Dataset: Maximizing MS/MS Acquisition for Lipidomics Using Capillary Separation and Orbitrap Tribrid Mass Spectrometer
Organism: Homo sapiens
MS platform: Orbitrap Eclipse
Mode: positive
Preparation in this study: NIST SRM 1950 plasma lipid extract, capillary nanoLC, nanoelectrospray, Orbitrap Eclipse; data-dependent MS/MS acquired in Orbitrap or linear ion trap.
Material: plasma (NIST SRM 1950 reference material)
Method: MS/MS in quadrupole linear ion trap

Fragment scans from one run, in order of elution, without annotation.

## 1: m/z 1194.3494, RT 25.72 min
<pre>
85.9920|100
184.0330|61
464.4590|47
490.6901|43
103.9550|29
492.3710|22
511.2570|20
634.5130|18
401.7610|17
365.0630|15
794.7240|15
1101.5570|14
607.9130|14
544.2090|13
363.8351|13
806.7890|13
530.4400|13
213.0501|13
490.3440|12
383.0520|12
949.6020|11
747.2321|11
419.4331|11
94.9460|10
625.3380|10
528.4360|10
1091.4451|10
1134.5000|10
452.0900|10
764.1700|10
1104.6350|9
599.6610|9
711.1960|9
834.4470|9
462.1790|8
663.4490|8
</pre>

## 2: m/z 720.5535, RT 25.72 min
<pre>
184.1680|100
597.5790|34
185.0810|25
146.8551|24
575.5330|16
186.0790|9
86.0360|4
109.0600|3
</pre>

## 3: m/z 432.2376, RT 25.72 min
<pre>
119.0780|100
149.0190|66
98.9880|64
70.9830|44
85.0240|43
56.9060|24
135.9910|23
135.1270|21
191.0581|18
151.0380|18
68.9510|15
167.8021|15
210.8891|15
97.0510|14
123.0600|13
208.9430|13
110.9771|13
167.0970|12
179.0950|9
141.1200|9
159.0430|9
165.0040|8
81.0740|8
397.3060|7
202.9931|7
414.8980|6
377.2650|6
360.8761|6
177.1410|6
387.2940|6
90.9180|6
235.2271|5
319.1570|5
222.0130|5
108.9860|5
334.8660|5
</pre>

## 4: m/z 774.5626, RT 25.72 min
<pre>
184.1650|100
184.9900|33
185.9900|12
385.3030|6
</pre>

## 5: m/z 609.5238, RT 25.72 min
<pre>
71.0201|100
85.0670|80
95.1050|6
81.0410|6
109.1330|5
69.0370|5
93.1050|4
119.1411|4
91.0710|4
67.0130|4
105.0431|4
146.9740|3
97.1070|3
133.0910|3
79.0140|3
83.1000|3
</pre>

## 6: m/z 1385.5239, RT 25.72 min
<pre>
676.0160|100
649.0270|94
589.8151|90
676.9790|77
588.8600|72
462.6610|65
504.8161|63
617.8490|48
478.9600|48
463.7921|47
630.9301|46
590.7330|41
663.1180|36
544.7980|35
649.7110|27
707.0310|26
592.9930|25
603.8311|24
1093.1930|24
690.2080|24
796.9710|23
693.2940|23
548.7031|22
675.0360|22
635.0800|21
533.6440|21
488.7161|21
543.8130|21
755.0670|21
731.4940|20
715.5880|20
547.5040|19
689.8720|19
563.6780|18
484.0391|18
464.8441|18
</pre>

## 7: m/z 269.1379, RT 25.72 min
<pre>
99.0680|100
100.1000|60
158.1700|56
57.0271|56
54.9480|33
252.1080|21
96.9770|16
125.0050|13
68.9330|13
227.9300|12
83.0850|11
135.0461|11
55.8980|10
111.9470|10
88.0060|9
84.1110|9
69.9990|9
154.0551|8
107.0841|8
111.1130|8
199.0881|7
125.9390|7
185.9331|7
133.1311|6
146.9751|6
71.9170|6
172.1301|5
144.0700|5
89.0890|5
197.1620|5
167.8630|5
221.8150|5
133.8391|5
151.0921|5
230.7860|4
234.1491|4
</pre>

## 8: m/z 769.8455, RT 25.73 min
<pre>
184.0330|100
86.8630|30
87.8690|7
104.8670|7
</pre>

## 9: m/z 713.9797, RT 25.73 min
<pre>
424.8890|100
382.9020|94
508.9341|83
466.8541|66
577.1000|58
540.9520|48
534.7930|44
439.9220|43
512.8980|37
397.7660|35
423.8340|31
604.1340|31
354.7130|30
481.8150|28
576.6690|27
369.7160|26
482.4420|22
183.9580|21
494.1300|21
466.4060|20
355.0251|19
465.9460|18
589.8170|18
519.7770|17
561.7670|17
497.8620|15
86.0760|15
512.5230|15
470.9990|14
440.6630|14
421.9620|13
562.6830|13
399.0430|13
654.8080|12
544.3820|12
535.3680|11
</pre>

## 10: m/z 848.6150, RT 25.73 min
<pre>
184.0910|100
570.4630|12
185.0061|11
86.1110|10
664.2991|9
299.1290|5
186.0670|5
221.0401|4
287.8340|4
238.8290|4
242.8921|4
664.8430|4
196.1820|4
244.0540|3
104.1340|3
</pre>

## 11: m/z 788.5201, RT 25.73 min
<pre>
184.0551|100
185.1170|36
186.0860|33
729.5500|16
605.5490|9
187.0251|9
310.3520|5
146.9090|5
95.0891|5
647.5580|4
267.2640|4
125.1000|3
</pre>

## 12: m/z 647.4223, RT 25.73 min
<pre>
591.4910|100
535.3530|69
479.2721|17
184.0200|8
133.0150|5
591.0031|4
</pre>

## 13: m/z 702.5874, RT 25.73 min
<pre>
184.0470|100
522.5551|30
185.0150|13
540.5911|6
</pre>

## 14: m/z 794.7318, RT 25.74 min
<pre>
183.9150|100
86.8960|24
508.4470|12
611.5540|11
125.9960|5
98.8631|3
735.6050|3
</pre>

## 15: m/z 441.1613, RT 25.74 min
<pre>
98.9950|100
352.1891|34
381.3621|12
158.9830|9
181.0280|7
265.2210|6
81.0360|6
153.1320|5
83.0970|4
56.9480|4
199.0440|4
69.0650|3
123.1201|3
340.3670|3
111.0580|3
356.6890|3
54.9570|3
149.0561|3
</pre>

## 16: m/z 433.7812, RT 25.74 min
<pre>
99.1030|100
202.0461|85
184.0420|41
123.0850|31
143.0421|24
81.0810|23
385.1190|22
408.8130|21
334.7130|21
216.1120|17
211.0700|17
284.1050|16
302.2340|13
250.1650|12
416.1900|11
69.0391|10
358.8750|9
285.0970|7
354.3531|7
383.9140|7
73.0750|7
417.3850|7
316.7970|7
290.0740|7
199.1641|7
379.1181|7
412.2971|6
84.0311|6
144.9430|6
330.9410|5
193.1340|5
325.6610|5
345.0260|5
251.2901|5
228.0080|5
323.8231|5
</pre>

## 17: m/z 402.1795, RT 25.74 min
<pre>
148.9570|100
241.9810|80
56.9291|74
241.0491|73
227.0901|72
298.2180|71
71.1050|69
297.8620|55
226.0180|53
227.9750|52
225.0411|42
297.1140|40
223.1240|37
296.0310|37
224.0160|34
222.1201|33
239.2330|33
81.0721|32
300.9590|29
150.9680|29
370.2620|29
209.1960|28
195.1221|27
150.0600|26
251.2331|26
316.3350|25
240.1360|22
72.9961|22
85.0940|21
162.8491|21
90.8901|21
302.0590|20
166.9930|20
387.3670|18
137.0080|17
228.9490|17
</pre>

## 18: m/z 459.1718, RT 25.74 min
<pre>
148.9890|100
226.9690|96
300.9720|91
225.1100|72
166.9421|67
240.9550|52
226.1930|45
239.1361|44
223.2071|41
151.0380|40
91.1110|39
159.0370|38
72.9140|37
298.8530|37
241.2860|36
221.0740|35
384.2600|26
159.8580|25
169.0040|25
229.0120|22
300.0600|21
371.0790|21
71.0371|21
95.0800|20
299.2631|18
93.0401|16
287.0661|15
135.0760|15
222.1620|15
81.1071|14
149.8570|14
296.9210|14
300.3640|14
100.0070|13
97.0920|12
253.0661|12
</pre>

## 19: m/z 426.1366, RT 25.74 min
<pre>
229.0790|100
271.0620|67
355.9070|50
348.9820|30
384.0180|28
101.0891|23
84.9760|20
58.9651|11
56.9721|10
349.4231|10
185.0990|10
202.0900|9
288.9300|9
247.1551|9
123.1380|9
368.7601|9
370.1050|9
149.1380|9
71.0531|8
369.8011|8
54.9731|7
66.9780|7
159.8600|7
88.9040|7
249.1830|6
184.1741|6
201.1250|6
313.0020|6
85.9710|6
231.2870|5
390.8100|5
159.0750|5
191.9720|5
339.2380|5
240.1920|5
174.8180|5
</pre>

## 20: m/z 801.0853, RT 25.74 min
<pre>
183.9861|100
184.8951|31
86.0720|14
385.4541|11
416.3400|9
617.8331|9
386.4220|9
492.4590|8
185.9471|8
504.3681|8
428.2380|7
649.9880|7
470.3450|5
417.2910|5
297.9820|5
562.6130|5
338.0240|5
281.1010|4
104.0070|4
119.0680|4
79.0480|4
388.2520|3
734.8251|3
511.2740|3
429.2660|3
</pre>

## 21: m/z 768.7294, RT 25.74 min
<pre>
183.9430|100
87.9960|11
104.8800|5
482.3770|4
</pre>

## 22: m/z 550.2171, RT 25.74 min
<pre>
384.6580|100
240.0460|49
468.9760|44
239.0970|38
224.9770|34
222.0701|32
223.1980|30
372.1580|29
221.1210|28
385.2000|26
426.8860|26
510.8961|25
297.1140|24
227.0801|23
241.1400|23
300.0690|22
356.8721|22
296.1641|21
241.9851|21
298.1450|20
295.1251|19
148.9601|18
301.1270|18
427.2531|18
298.9890|17
371.1780|14
225.9600|12
151.1000|11
228.0660|11
224.2680|10
167.0641|9
357.9880|9
240.7450|9
223.9581|9
238.7940|8
355.0350|8
</pre>

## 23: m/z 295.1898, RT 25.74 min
<pre>
226.0380|100
225.0540|47
73.0350|24
90.9790|23
227.9550|20
227.0161|10
92.0890|10
74.0040|8
87.0501|6
59.0361|5
278.1411|4
93.0681|3
</pre>

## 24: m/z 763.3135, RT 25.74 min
<pre>
706.5231|100
146.9091|42
582.4941|22
86.0711|14
279.1920|11
560.5941|10
280.3430|8
705.5421|7
97.0021|4
184.0300|4
95.0741|4
624.5131|3
</pre>

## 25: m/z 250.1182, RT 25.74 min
<pre>
56.9390|100
101.0720|95
232.2361|92
231.8321|67
194.1050|59
204.0551|54
162.0760|52
160.9260|31
207.0940|30
69.0731|30
96.1021|25
79.0860|25
58.9030|25
88.0600|24
104.9240|24
163.1260|22
55.0060|21
205.9140|18
177.1951|17
224.1381|17
57.8940|17
95.0870|17
99.0250|16
86.0401|16
144.0390|15
117.1421|12
221.9770|11
174.2251|10
175.0580|10
55.9610|10
199.0070|9
190.2420|9
178.1480|9
106.0540|9
175.9050|9
133.0200|9
</pre>

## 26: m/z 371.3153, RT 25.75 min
<pre>
286.9171|100
73.0080|85
90.9570|49
357.0581|42
285.1380|31
355.1891|30
110.9660|28
284.7940|24
129.0631|24
93.0641|23
148.9930|19
71.0510|18
56.9581|18
317.1630|18
286.0640|17
101.0001|17
123.0620|16
146.9461|15
83.0750|14
131.0821|14
74.9461|13
360.0030|12
301.0700|12
74.0120|10
150.9170|10
278.2141|10
167.0941|10
168.8411|9
84.0380|9
112.0380|9
177.1580|9
102.0920|8
129.9820|8
170.0080|7
174.9460|7
303.0580|7
</pre>

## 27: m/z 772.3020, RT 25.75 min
<pre>
183.9340|100
86.9190|39
88.0080|16
126.1120|10
510.4120|7
589.5830|4
502.3670|3
492.3990|3
</pre>

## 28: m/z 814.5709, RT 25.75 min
<pre>
184.1230|100
755.6141|44
185.1100|39
186.0870|31
631.5720|30
146.9630|16
86.1160|16
187.1660|5
609.5180|5
87.0720|4
</pre>

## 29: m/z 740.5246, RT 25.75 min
<pre>
184.1181|100
185.1060|28
599.5850|25
313.3221|12
186.0011|9
86.0580|6
681.3970|3
</pre>

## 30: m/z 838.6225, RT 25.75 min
<pre>
184.1131|100
185.0940|35
186.0211|18
86.0600|8
187.0420|4
</pre>
